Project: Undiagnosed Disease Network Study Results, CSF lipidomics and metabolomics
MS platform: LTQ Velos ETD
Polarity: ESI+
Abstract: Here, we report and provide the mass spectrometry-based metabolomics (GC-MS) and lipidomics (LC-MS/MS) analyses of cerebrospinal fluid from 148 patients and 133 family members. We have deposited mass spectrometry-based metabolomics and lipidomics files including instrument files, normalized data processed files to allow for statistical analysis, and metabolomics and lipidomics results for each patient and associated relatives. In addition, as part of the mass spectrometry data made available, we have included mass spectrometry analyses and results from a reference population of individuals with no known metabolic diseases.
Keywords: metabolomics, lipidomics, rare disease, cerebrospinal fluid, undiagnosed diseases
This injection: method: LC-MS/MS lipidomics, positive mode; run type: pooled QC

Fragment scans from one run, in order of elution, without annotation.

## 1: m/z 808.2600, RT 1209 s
237.0804  100
239.0769  62
238.0809  41
184.0740  14
240.0779  13
313.0966  5
311.0998  4
312.0995  4
241.0717  3
223.0663  3

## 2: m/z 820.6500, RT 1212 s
782.6514  100
184.0610  47
762.6453  28
783.6769  20
761.5957  17
637.5392  3

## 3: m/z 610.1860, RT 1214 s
355.0717  100
221.0855  29
285.0112  21
281.0528  19
400.9866  15
149.0457  14
299.0633  14
415.0392  10
267.0005  9
239.0963  9
418.9974  5
147.0665  4
344.9786  3

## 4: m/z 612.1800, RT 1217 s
357.0692  100
355.0715  63
356.0721  38
221.0854  35
149.0455  22
285.0110  19
402.9842  18
287.0081  16
281.0527  15
283.0497  15
223.0819  14
299.0624  13
417.0366  13
239.0961  11
301.0605  10
222.0858  9
286.0107  8
267.0004  8
268.9972  7
420.9948  6
300.0633  6
282.0532  6
147.0664  5
400.9847  5
401.9863  5
491.0554  4
415.0374  4
241.0932  4

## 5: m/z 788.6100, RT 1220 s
184.0553  100
185.0718  25
186.0567  9

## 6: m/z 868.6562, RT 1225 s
504.3468  100
343.1902  96
526.3254  75
727.9825  66
667.8536  62
843.4255  59
557.4650  56
469.0504  54
567.7266  52
670.9664  50
558.4373  49
265.9375  48
794.7193  48
377.1614  48
122.8388  47
198.8360  44
568.1384  43

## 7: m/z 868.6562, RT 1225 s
810.6242  100
808.6555  4

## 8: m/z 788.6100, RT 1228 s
184.0434  100
185.0328  24
186.0156  9

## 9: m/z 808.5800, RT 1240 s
625.5200  100
146.9826  65
749.5130  55
603.5382  34
808.5865  30
184.0743  15
626.5233  10
750.5181  6
465.2397  4
604.5412  3

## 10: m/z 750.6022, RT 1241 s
146.9824  100
184.0741  72
625.5193  34
626.5223  29
603.5372  25
604.5405  20
185.0779  11
387.2904  3

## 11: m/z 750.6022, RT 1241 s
625.5511  100
626.5444  85
364.2377  77
496.3427  73
718.5922  30
387.3168  26
732.5529  14
184.0654  10
603.5573  3
604.6412  3

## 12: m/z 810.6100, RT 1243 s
751.5374  100
184.0319  95
750.5563  64
627.6202  12
792.6796  10
810.6060  10
626.5128  8
630.6348  5
749.6135  5
185.0052  5

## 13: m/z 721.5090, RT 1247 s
703.7291  100
663.6976  67
661.5798  44
662.4241  43
678.7640  32
704.5331  28
571.3853  19
184.1095  18
597.7446  17
476.4014  17
641.9515  16
652.5351  16
521.5259  15
283.2987  15
636.8312  15
547.2282  14
467.3776  14
592.5997  14
198.1944  13
362.4480  12
535.6051  12
465.1724  11
522.6653  11
575.4833  11
191.0442  11
585.5048  11
531.4216  11
375.3326  10

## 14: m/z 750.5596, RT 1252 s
184.0742  100
185.0779  20
186.0783  6
146.9824  5
387.2928  4

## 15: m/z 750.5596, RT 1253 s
184.0725  100
626.6503  41
625.6527  36
663.6132  30
496.4591  23
185.0273  22
364.3285  13
732.6845  12
186.1893  5
718.6329  4
690.7595  4
651.6159  4
607.4348  4
387.3640  3
731.4030  3
311.3682  3

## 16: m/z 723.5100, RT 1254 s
664.5598  100
663.4780  54
599.7000  40
705.7274  26
706.6451  25
608.5527  9
704.8624  8
577.6210  4
598.6891  4
660.2787  4
619.7287  4
607.4474  3

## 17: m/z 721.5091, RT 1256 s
184.1120  100
594.2641  35
478.4172  24
663.6583  22
543.5602  22
684.7741  20
186.1151  19
634.5997  19
704.0568  18
197.1945  15
479.7401  11
377.3159  9
482.3898  9
573.4167  8
597.6979  8
421.4229  7
705.1188  7
372.3719  4

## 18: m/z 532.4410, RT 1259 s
515.4111  100
514.4251  10
391.3836  5

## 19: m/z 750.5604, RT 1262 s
184.0384  100
750.5596  71
663.5047  24
626.6536  23
625.5820  18
184.9618  17
732.7654  10
496.4052  9
609.6295  7
731.9952  7
691.2677  7
692.4615  6
690.4213  5
707.4502  5
718.7045  5
733.6799  5
186.0943  4
694.3352  4
364.3097  4
715.6707  3

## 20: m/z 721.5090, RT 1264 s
184.0740  100
185.0774  18
186.0776  11
191.0241  5
329.6615  4
616.0621  4
561.5258  4
396.7429  4
233.8160  4
455.3701  3
453.0337  3
198.1593  3

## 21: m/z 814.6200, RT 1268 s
184.0724  100
185.0678  26
186.0526  7

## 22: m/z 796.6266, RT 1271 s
737.5797  100
184.0621  87
613.6075  13
198.0872  12

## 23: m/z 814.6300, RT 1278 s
184.0098  100
185.0666  26
771.5001  26
186.0366  8
796.6739  5

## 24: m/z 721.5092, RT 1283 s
184.0509  100
185.0898  7
703.7606  4

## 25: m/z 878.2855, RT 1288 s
829.3185  100
237.0847  15
828.4386  11
607.2589  4

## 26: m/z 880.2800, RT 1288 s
237.0805  100
238.0811  25
239.0771  23
311.0993  6
163.0612  5
223.0648  4

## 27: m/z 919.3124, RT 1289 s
834.7057  100
818.7477  76
833.6277  39
768.6985  31
769.7624  27
492.4047  26
859.6619  26
858.6979  22
860.7694  19
493.4739  12
901.7158  12
861.6640  11
900.7396  10
309.3178  7
798.7158  7
613.5955  6
845.0195  5
311.1554  4
694.7339  4
306.0536  4
812.6390  4
537.0165  4
904.1706  4
855.7833  4
789.4821  4
845.8181  4
883.7370  4
844.1786  3

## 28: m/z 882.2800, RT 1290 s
237.0805  100
239.0771  57
238.0811  45
240.0782  11
163.0612  5
311.0984  4
313.0969  4
241.0742  3
223.0657  3

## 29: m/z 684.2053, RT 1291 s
341.0195  100
359.0304  79
355.0717  60
221.0855  46
149.0457  31
225.0441  30
429.0909  29
285.0112  22
281.0527  18
400.9865  16
239.0963  15
299.0633  13
267.0003  10
207.0335  9
147.0664  9
223.0648  7
475.0056  7
418.9972  6
167.0561  4
324.9885  4

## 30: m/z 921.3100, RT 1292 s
861.6775  100
860.7700  85
492.4611  62
862.7308  62
835.6822  50
836.7629  41
903.8873  29
819.8345  23
818.7175  19
823.7244  11
637.4455  10
877.1763  10
844.5424  9
863.7999  9
904.8327  8
902.9014  8
506.4921  8
464.5477  8
554.4573  8
749.5794  8
876.2229  8
622.4130  7
493.4706  6
581.6211  6
846.7625  6
636.3723  6
777.6459  6
801.7094  6

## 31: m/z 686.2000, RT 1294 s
431.1339  100
429.1320  46
430.1562  38
357.0976  14
355.0847  13
343.0589  9
356.1237  8
341.0467  7
668.9927  4
342.0799  4

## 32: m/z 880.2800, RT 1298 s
237.0805  100
238.0813  23
239.0769  18
311.0982  6
163.0614  5

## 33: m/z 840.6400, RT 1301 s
184.0709  100
185.0336  23
186.1206  6

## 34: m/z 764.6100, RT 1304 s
184.0603  100
185.0693  23
764.6002  12
186.0497  7

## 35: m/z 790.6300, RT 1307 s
184.0661  100
185.0375  25
790.6273  12
186.0391  7

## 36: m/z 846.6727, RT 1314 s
788.6429  100
661.7579  34
787.6166  31
504.3887  29
810.6696  14
506.4181  14
786.7590  12
828.7459  11
829.6307  10
817.2017  6
705.6872  5
827.8503  4
811.5830  4
562.3201  4
716.3471  3
764.6522  3
662.5463  3
184.1242  3
808.8935  3
684.6915  3

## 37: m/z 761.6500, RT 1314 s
184.0612  100
185.0463  19
742.7139  12
743.7279  8
186.0514  4

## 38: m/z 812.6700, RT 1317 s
184.1097  100
753.6473  41
794.7672  24
752.7007  20
185.0339  14
629.6377  5

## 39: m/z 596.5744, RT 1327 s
579.5983  100
467.3303  41
523.4708  37
578.6140  35
538.4482  27
577.8495  18
536.4446  17
522.7718  16
537.4339  13
470.2391  11
411.4446  10
423.2354  9
265.0857  8
438.7617  7
560.8623  7
378.1153  7
546.3900  6
567.0451  6
417.0448  6
355.3317  6
269.1268  5
301.2477  5
459.2704  5
337.0458  5
521.5256  5
324.1511  5
313.9928  5
585.5159  4

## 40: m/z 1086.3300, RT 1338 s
1001.6091  100
1027.0105  55
1068.4031  50
1037.4100  50
833.6017  44
1069.2678  42
954.4918  38
1050.8829  35
1023.9923  34
878.5231  34
1012.7111  29
777.2101  24
944.5864  24
1028.1749  24
964.9385  22
1044.0336  21
985.2515  21
759.7150  20
851.8516  20
637.2592  20
1053.7218  20
936.4590  18
1049.7812  18
328.1785  18
602.5817  18
1010.0095  17
864.8274  17
900.3400  17

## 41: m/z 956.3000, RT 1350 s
237.0804  100
239.0769  49
238.0809  42
240.0782  8
223.0648  5
163.0614  4
311.0994  4
312.1005  3
313.0966  3

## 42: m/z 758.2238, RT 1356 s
281.0524  100
299.0630  73
341.0193  72
415.0387  62
149.0456  60
359.0303  54
221.0854  50
355.0714  46
225.0439  28
429.0905  19
344.9781  18
147.0664  16
239.0961  16
326.9671  11
285.0112  11
207.0333  8
167.0560  8
475.0057  8
267.0004  6
400.9861  5
503.1083  5
223.0646  4
295.1039  3

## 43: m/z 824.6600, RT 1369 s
184.0678  100
765.7223  56
764.7186  40
683.6765  22

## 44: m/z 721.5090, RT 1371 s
184.0745  100
273.1821  28
131.9626  27
430.9763  24
465.0656  22
528.5971  22
264.0291  21
102.9312  18

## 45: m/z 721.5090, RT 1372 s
703.8014  100
661.4979  97
704.6560  51
702.8398  41
663.5975  37
685.6859  36
636.2911  36
662.6287  30
591.4057  25
665.4378  20
689.6115  20
184.1163  20
677.3979  20
387.2384  17
675.7567  17
633.4293  15
517.2962  15
632.4597  14
407.3892  14
371.3236  13
405.1845  13
503.3727  13
573.4933  13
515.4819  13
383.3099  12
715.6463  12
713.6179  12
571.4588  12

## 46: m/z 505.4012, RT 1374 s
505.4078  100
487.4223  26
497.1108  24
488.3102  9
407.2845  7
445.2988  7
417.1715  6
447.1881  4
461.5117  4
462.5008  3
283.1502  3
448.2049  3
499.1914  3
357.1794  2
280.9728  2
469.4097  2
332.1152  2
449.3779  2
424.8207  2
459.5028  2
408.2574  2
427.3148  2
341.1397  2
470.3770  2
496.2682  1
430.8890  1
473.3488  1
371.2798  1

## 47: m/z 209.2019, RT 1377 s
209.1991  100
182.2250  22
191.0387  22
149.1144  12
139.1301  11
167.0685  9
124.1265  6
153.1875  4
166.1281  2
163.1350  1
151.1964  1
135.1434  1

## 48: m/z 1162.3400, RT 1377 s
835.7598  100
1113.5045  56
858.0790  54
838.4161  54
877.8508  53
999.8021  45
1102.8676  44
1102.1650  43
1112.8718  34
1104.5054  33
968.9735  31
429.1754  31
1145.8845  29
1130.1372  27
817.4368  26
1065.0577  26
996.9413  26
979.1090  26
1105.1481  24
1144.9031  24
1057.8793  24
1012.7166  23
931.8387  23
1127.6772  22
1054.0470  22
645.4631  19
409.3421  19
484.2846  18

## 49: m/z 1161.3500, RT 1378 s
1143.5593  100
835.9376  51
876.8937  37
1142.7941  30
1126.2888  28
836.9957  28
1100.9888  27
1020.9386  27
611.4257  26
1019.9639  24
1110.7017  24
355.1385  21
1102.9368  21
976.6252  20
839.0177  19
1132.1373  18
1112.2273  18
813.7693  18
832.8459  16
525.3878  16
812.7498  15
1076.4933  15
930.2908  15
1010.7905  14
763.6093  14
819.9968  13
1058.0670  12
1123.7106  12

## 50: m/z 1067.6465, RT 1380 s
955.5215  100
899.4588  90
843.3964  69
1011.5859  20
787.3327  14

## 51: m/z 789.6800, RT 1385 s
184.0518  100
185.0238  26
771.9021  23
186.0820  10
